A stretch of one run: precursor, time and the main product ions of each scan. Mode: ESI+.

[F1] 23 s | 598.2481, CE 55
mz;int
364.4548;100
341.4392;78
185.8829;77
346.3700;73
84.3864;70
282.3853;70
84.6888;68
63.1869;63
70.2539;63
63.0723;60

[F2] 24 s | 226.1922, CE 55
mz;int
81.7264;100
51.4250;83
61.8660;83

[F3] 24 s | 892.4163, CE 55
mz;int
784.7812;100
535.1085;97
166.9274;89
225.0008;88

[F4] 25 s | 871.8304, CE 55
mz;int
488.7680;100
748.1393;92
694.5477;91
341.0439;74

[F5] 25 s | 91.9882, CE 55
mz;int
65.9922;100
67.9193;97
50.9720;94
73.9003;93
68.9301;89
73.0865;89
72.0440;88
65.9549;87
56.0375;81
84.9355;81

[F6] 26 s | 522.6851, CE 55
mz;int
401.3624;100
256.4497;94
183.9132;93
113.7250;92
269.2143;92
72.1101;82
69.8026;76

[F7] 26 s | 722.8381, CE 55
mz;int
517.0471;100
153.5214;86
158.3546;85
196.9518;85
118.4981;83
88.2459;82
62.6777;81
83.7172;80
145.6936;80
57.2896;73

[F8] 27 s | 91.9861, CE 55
mz;int
68.7053;100
61.1327;98
54.7675;88

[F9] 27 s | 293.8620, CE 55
mz;int
130.1214;100
188.0617;93
92.0824;87
88.0783;82
87.8728;79
51.9001;72
77.9606;68

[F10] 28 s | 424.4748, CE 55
mz;int
264.9611;100
105.9864;92
120.1253;88
93.8872;80

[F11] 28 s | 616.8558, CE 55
mz;int
143.4155;100
94.5911;97
232.5456;89
73.5189;84
508.5056;81
66.6358;75
57.5184;73

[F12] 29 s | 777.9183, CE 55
mz;int
587.5333;100
354.2297;97
230.8802;89
135.0732;84
197.1991;83

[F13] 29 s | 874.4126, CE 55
mz;int
592.3557;100
378.5750;81
311.6234;79
188.4910;78
149.9063;76
370.6987;74
97.2848;70

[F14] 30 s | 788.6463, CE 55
mz;int
231.1226;100
338.1711;96
163.1823;86
481.5247;84
368.1116;83
103.0393;82
501.1244;81
208.8597;78
59.9745;72

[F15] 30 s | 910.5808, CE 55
mz;int
279.7138;100
156.6714;83
78.3525;82
196.0797;80
105.9402;71

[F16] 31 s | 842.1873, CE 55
mz;int
338.0028;100
416.8689;97
579.4349;96
742.1012;94
290.0344;93
447.4647;82

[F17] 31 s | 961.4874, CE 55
mz;int
128.9693;100
691.7141;100
762.8542;96
899.0049;96
155.0655;84

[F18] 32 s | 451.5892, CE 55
mz;int
88.0433;100
310.7598;91
136.1271;85
340.3390;82
174.1673;82
296.9490;75

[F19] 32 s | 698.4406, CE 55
mz;int
530.1485;100
96.0483;87
298.3634;85
425.1871;82
177.8769;77

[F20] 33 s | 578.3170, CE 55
mz;int
208.9550;100
153.1017;99
401.9829;96
52.0464;95
512.5512;93
69.8944;85

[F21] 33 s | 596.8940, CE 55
mz;int
98.5348;100
191.6521;100
219.2655;90
88.4400;90
75.9164;80
55.5084;79
80.2362;75
55.5116;71

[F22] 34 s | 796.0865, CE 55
mz;int
740.1221;100
396.4695;97
310.3842;94
136.1158;84
231.0200;75
178.0885;75

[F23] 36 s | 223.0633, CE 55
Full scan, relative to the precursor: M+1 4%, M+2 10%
mz;int
209.0111;100
91.0579;46
73.0475;28
93.0703;15
210.0115;12
207.0312;6
214.9853;6
169.0345;6

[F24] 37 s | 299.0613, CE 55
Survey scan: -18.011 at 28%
mz;int
91.0578;100
268.9966;56
267.9987;55
73.0474;46
283.0291;39
284.0320;38
266.9980;38
285.0289;33
299.0613;28
92.0571;9

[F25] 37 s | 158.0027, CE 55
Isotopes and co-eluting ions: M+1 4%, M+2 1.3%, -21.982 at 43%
mz;int
97.0079;100
125.0025;49
55.9352;36
78.9976;29
106.9921;21
72.9378;16
128.9506;8
90.9482;7
146.9615;5
71.9300;4

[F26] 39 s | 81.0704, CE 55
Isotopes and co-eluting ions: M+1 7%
mz;int
81.0704;100
79.0548;70
53.0394;18
65.0393;4
66.0471;3
56.9657;3
53.0030;2

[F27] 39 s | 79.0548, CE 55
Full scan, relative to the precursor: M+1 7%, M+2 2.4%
mz;int
79.0548;100
53.0394;33
63.9985;5
77.0392;5
51.0238;4
50.0160;2
56.9657;1
55.0186;1
72.9376;1
61.0115;1

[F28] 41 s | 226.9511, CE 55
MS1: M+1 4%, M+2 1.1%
mz;int
90.9771;100

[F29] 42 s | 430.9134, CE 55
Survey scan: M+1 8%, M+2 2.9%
mz;int
90.9771;100
158.9640;4

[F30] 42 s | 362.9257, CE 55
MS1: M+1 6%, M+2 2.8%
mz;int
90.9771;100

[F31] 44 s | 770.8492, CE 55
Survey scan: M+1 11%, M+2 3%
mz;int
90.9771;100
158.9639;28
226.9510;6

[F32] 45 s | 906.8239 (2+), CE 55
mz;int
158.9639;100
226.9511;84

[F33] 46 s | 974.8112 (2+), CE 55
mz;int
226.9512;100
158.9640;97
362.9255;6

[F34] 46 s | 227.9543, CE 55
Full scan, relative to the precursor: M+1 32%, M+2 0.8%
mz;int
90.9771;100
91.9804;3

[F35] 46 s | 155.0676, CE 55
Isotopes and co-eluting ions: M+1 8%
mz;int
71.4949;100
86.0886;83
82.1380;76
58.6478;69
58.1424;69

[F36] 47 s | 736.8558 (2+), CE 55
mz;int
158.9639;100
226.9510;58

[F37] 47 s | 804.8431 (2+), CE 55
mz;int
158.9639;100
226.9511;84

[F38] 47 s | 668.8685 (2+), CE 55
mz;int
158.9639;100
226.9510;50

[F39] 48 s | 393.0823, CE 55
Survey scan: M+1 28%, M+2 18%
mz;int
122.9115;100
148.0619;92
178.0432;88
162.8167;82
229.9347;80
222.2113;79

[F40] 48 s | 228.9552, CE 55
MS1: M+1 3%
mz;int
90.9771;100
91.9805;24
92.9812;21

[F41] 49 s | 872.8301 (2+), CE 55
mz;int
226.9511;100
158.9639;95
227.9545;3

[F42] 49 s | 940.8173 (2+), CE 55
mz;int
226.9512;100
158.9639;80
362.9256;5
227.9543;3

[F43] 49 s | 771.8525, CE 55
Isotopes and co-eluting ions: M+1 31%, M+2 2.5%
mz;int
90.9770;100
158.9639;27
226.9510;6

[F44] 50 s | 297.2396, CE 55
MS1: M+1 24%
mz;int
90.9771;100
92.9811;16
283.0298;15
297.2371;10
266.9986;9
212.9374;9
151.8353;9
91.0578;8
69.9043;8
69.1032;8

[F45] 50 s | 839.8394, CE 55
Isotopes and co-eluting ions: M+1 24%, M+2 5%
mz;int
90.9770;100
158.9639;33
226.9510;10

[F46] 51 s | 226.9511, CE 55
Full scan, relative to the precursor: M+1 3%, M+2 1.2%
mz;int
90.9770;100

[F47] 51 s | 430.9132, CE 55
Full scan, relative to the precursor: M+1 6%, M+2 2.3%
mz;int
90.9771;100
158.9634;4

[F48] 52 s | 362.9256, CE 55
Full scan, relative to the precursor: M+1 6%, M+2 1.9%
mz;int
90.9770;100

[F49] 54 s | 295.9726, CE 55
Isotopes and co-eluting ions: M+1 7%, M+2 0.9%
mz;int
159.9979;100
266.9985;9
90.9770;8
283.0296;5
91.0576;5
73.0477;4
161.0014;3

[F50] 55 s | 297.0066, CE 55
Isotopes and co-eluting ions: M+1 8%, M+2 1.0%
mz;int
159.9979;100
266.9989;22
91.0578;18
283.0297;16
73.0475;8
225.0428;7
161.0016;6
267.9975;3
284.0307;3

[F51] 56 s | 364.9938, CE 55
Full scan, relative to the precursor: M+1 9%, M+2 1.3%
mz;int
159.9979;100
161.0012;4

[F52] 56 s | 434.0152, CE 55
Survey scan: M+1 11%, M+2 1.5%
mz;int
159.9979;100
161.0015;3

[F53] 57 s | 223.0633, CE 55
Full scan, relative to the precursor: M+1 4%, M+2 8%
mz;int
209.0110;100
91.0579;59
73.0474;34
207.0318;17
210.0116;14
214.9861;13
93.0703;12
169.0351;10
196.9753;4
192.9798;4

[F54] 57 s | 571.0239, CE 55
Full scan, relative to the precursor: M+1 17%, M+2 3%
mz;int
159.9979;100

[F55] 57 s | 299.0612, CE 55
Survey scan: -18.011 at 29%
mz;int
159.9979;100
91.0578;66
267.9988;37
283.0289;35
268.9973;35
266.9982;33
73.0473;30
285.0283;26
161.0011;25
299.0605;24

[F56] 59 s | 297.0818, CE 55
mz;int
159.9978;100
266.9984;21
91.0578;18
283.0299;16
73.0474;9
225.0424;6
161.0019;5
267.9993;5
227.0224;3

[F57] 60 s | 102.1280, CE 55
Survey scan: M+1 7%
mz;int
102.1280;100
73.0654;28
74.0971;21
97.0079;18
58.0659;10
74.0607;8
59.0499;6
78.9975;5
74.0687;5
55.0551;4

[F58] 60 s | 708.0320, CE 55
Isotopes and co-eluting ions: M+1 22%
mz;int
159.9980;100
161.0016;3

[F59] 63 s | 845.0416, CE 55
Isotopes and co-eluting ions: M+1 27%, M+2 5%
mz;int
159.9979;100
161.0015;3

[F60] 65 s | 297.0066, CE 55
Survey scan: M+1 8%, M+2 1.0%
mz;int
159.9979;100
266.9988;21
91.0577;19
283.0300;17
73.0474;10
225.0426;6
267.9987;3

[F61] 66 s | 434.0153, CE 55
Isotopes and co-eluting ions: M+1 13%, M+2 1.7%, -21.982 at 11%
mz;int
159.9978;100

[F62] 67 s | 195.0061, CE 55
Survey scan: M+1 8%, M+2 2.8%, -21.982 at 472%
mz;int
125.0709;100
70.0658;34
131.0077;9
103.9849;5
126.0747;5
61.9747;4
153.0659;3

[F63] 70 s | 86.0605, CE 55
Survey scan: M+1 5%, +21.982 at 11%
mz;int
86.0605;100
69.0342;6
68.0501;1
69.0706;1
67.0549;1

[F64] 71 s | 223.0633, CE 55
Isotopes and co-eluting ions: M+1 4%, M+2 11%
mz;int
209.0113;100
91.0581;53
73.0475;33
210.0116;18
93.0702;13
207.0320;6
169.0344;6
214.9843;5
79.0547;5
106.8890;4

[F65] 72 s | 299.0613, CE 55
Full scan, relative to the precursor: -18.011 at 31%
mz;int
91.0578;100
268.9970;61
266.9987;53
283.0301;51
267.9987;48
284.0305;43
285.0278;41
299.0606;41
73.0475;39
227.0402;9

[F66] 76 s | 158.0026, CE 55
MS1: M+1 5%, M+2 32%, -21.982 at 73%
mz;int
97.0079;100
125.0025;46
78.9976;24
55.9352;23
106.9921;19
72.9378;11
90.9480;4
95.0497;4
128.9507;4
120.0237;4

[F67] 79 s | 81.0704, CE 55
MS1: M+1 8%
mz;int
81.0704;100
79.0548;70
53.0394;18
65.0393;4
53.0031;3
66.0473;2

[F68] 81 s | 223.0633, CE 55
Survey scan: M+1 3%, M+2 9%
mz;int
209.0112;100
91.0579;46
73.0475;28
164.0159;19
210.0119;13
169.0342;12
93.0703;10
207.0309;6
178.0316;4
214.9849;4

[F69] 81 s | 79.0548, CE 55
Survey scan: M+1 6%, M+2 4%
mz;int
79.0548;100
53.0394;32
63.9985;8
77.0391;5
51.0238;4
61.0114;2
55.0186;1
50.0159;1

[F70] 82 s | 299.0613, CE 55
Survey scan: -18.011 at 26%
mz;int
91.0577;100
268.9961;69
285.0281;61
267.9983;59
266.9989;54
283.0288;49
284.0315;46
73.0474;46
299.0616;35
225.0431;23

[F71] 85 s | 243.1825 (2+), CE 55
mz;int
102.0917;100
123.1169;24
81.0704;23
84.0812;12
62.0609;11
103.0949;5
58.0660;4
128.1068;3
302.1959;3
57.0707;3

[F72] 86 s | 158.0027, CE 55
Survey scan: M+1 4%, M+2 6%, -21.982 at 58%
mz;int
97.0079;100
125.0025;45
78.9976;27
106.9921;22
55.9352;20
72.9378;10
72.0814;6
128.9504;4
55.0550;4
64.9783;4

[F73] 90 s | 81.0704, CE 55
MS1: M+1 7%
mz;int
81.0704;100
79.0548;70
53.0394;16
65.0394;3
66.0471;3
53.0031;2

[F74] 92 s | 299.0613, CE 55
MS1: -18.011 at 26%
mz;int
91.0578;100
268.9972;62
266.9974;60
73.0474;52
283.0292;52
267.9988;47
285.0284;45
284.0305;37
299.0612;29
225.0420;21

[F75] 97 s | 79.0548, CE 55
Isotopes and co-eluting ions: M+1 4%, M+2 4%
mz;int
79.0548;100
53.0394;34
63.9985;9
77.0392;5
51.0238;4
61.0114;3
55.0188;2
50.0160;1
54.0427;1

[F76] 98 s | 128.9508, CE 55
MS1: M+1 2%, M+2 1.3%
mz;int
88.1125;100
97.0079;13
55.9352;12
69.0706;6
128.9508;4
55.0551;4
86.0969;3

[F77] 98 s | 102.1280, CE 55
mz;int
97.0080;100
102.1280;58
73.0655;54
78.9976;19
74.0607;13
74.0971;12
59.0500;12
55.0551;9
74.0688;8
60.9873;7

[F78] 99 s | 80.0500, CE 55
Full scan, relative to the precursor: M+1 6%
mz;int
80.0500;100
53.0394;17
63.9985;3
77.0391;2
51.0238;1
54.0428;1
66.0472;1
65.0393;1
61.0114;1
55.0186;1

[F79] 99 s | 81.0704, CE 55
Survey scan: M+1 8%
mz;int
81.0704;100
79.0548;71
53.0394;16
65.0393;3
66.0471;3

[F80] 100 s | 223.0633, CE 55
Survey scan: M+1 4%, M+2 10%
mz;int
209.0111;100
91.0579;59
73.0474;23
210.0119;17
169.0346;14
93.0702;13
207.0317;7
214.9850;7
79.0547;5
151.0240;4

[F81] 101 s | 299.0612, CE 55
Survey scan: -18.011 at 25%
mz;int
91.0577;100
268.9961;59
266.9985;58
267.9985;49
283.0295;41
73.0475;41
285.0289;38
284.0299;30
299.0612;21
92.0570;19

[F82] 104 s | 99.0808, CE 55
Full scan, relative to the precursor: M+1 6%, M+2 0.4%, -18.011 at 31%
mz;int
81.0704;100
79.0548;27
55.0551;19
99.0808;16
57.0343;5
82.0738;4
53.0394;3

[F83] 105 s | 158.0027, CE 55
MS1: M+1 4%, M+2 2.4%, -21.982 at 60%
mz;int
97.0080;100
125.0025;45
78.9976;24
55.9352;19
106.9921;18
72.9378;9
90.9482;4
95.0495;4
128.9510;4
53.0394;3

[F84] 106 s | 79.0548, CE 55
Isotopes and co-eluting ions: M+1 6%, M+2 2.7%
mz;int
79.0548;100
53.0395;37
63.9985;10
77.0392;4
51.0238;4
61.0114;3
55.0188;1
50.0159;1

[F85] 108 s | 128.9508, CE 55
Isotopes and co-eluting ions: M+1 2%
mz;int
88.1125;100
97.0079;14
55.9352;12
69.0705;5
128.9506;4
86.0969;3
55.0551;3

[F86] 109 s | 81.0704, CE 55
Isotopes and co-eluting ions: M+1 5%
mz;int
81.0704;100
79.0548;72
53.0394;17
65.0394;4
66.0471;2
53.0030;2

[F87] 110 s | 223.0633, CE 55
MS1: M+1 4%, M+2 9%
mz;int
209.0114;100
91.0579;50
73.0475;28
210.0114;14
93.0703;13
207.0318;6
169.0347;6
214.9858;4
196.9742;3
62.9903;3

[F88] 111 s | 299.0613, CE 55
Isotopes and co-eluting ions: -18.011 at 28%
mz;int
91.0578;100
268.9965;62
267.9990;52
266.9981;51
283.0299;45
285.0280;45
73.0473;39
299.0616;34
284.0312;33
225.0432;14

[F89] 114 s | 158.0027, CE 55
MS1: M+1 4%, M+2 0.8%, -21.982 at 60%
mz;int
97.0079;100
125.0025;46
78.9976;25
55.9352;19
106.9921;17
72.9377;10
128.9507;4
90.9480;4
120.0237;4

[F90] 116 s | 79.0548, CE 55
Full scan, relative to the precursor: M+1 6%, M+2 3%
mz;int
79.0548;100
53.0394;33
63.9985;9
77.0391;5
51.0238;4
61.0114;3
55.0187;2

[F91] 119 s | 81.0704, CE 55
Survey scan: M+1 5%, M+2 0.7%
mz;int
81.0704;100
79.0548;71
53.0394;15
66.0471;3
65.0393;3

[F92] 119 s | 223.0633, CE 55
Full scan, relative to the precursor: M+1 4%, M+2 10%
mz;int
209.0111;100
91.0579;55
73.0476;28
93.0704;15
169.0342;15
207.0314;13
210.0117;7
79.0545;4
92.0571;3
196.9756;3

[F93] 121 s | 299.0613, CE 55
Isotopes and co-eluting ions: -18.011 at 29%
mz;int
91.0578;100
268.9964;77
267.9992;52
285.0281;49
266.9983;47
73.0475;46
283.0295;43
299.0621;34
284.0304;31
226.0418;10

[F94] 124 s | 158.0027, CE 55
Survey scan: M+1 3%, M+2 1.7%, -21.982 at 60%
mz;int
97.0079;100
125.0025;45
78.9976;25
55.9352;18
106.9921;18
72.9377;8
90.9480;4
120.0238;4
128.9508;3

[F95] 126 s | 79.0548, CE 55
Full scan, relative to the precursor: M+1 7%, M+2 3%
mz;int
79.0548;100
53.0394;33
63.9985;10
77.0392;5
51.0238;4
61.0114;3
55.0186;2
50.0158;1

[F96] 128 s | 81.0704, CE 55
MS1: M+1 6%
mz;int
81.0704;100
79.0548;67
53.0394;16
66.0471;3
65.0393;3
53.0030;2

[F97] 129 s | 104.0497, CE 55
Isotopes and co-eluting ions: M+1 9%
mz;int
104.0498;100
95.0495;12
53.0395;9
51.0238;1
77.0391;1
97.0080;1
81.0341;1
55.0187;1
96.0528;1

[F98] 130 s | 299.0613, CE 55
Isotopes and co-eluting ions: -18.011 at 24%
mz;int
91.0578;100
268.9972;73
267.9987;64
285.0274;63
266.9981;56
73.0474;56
283.0297;39
284.0292;39
299.0615;38
226.0433;10

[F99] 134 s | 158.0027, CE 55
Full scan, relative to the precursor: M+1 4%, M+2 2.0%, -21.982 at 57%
mz;int
97.0079;100
125.0025;44
78.9976;29
55.9352;18
106.9921;17
72.9377;9
90.9480;4
120.0237;3

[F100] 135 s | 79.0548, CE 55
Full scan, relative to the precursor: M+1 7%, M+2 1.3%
mz;int
79.0548;100
53.0394;33
63.9985;10
77.0392;4
51.0238;3
61.0114;3
55.0188;1

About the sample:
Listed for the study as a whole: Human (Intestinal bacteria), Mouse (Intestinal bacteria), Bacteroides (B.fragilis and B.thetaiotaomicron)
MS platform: Thermo Q-Exactive HF
Treatment: 13C-labelled inulin tracer
Material: culture medium supernatant
Method: Fmoc-derivatization-LC-HRMS
Time: 24 h
Data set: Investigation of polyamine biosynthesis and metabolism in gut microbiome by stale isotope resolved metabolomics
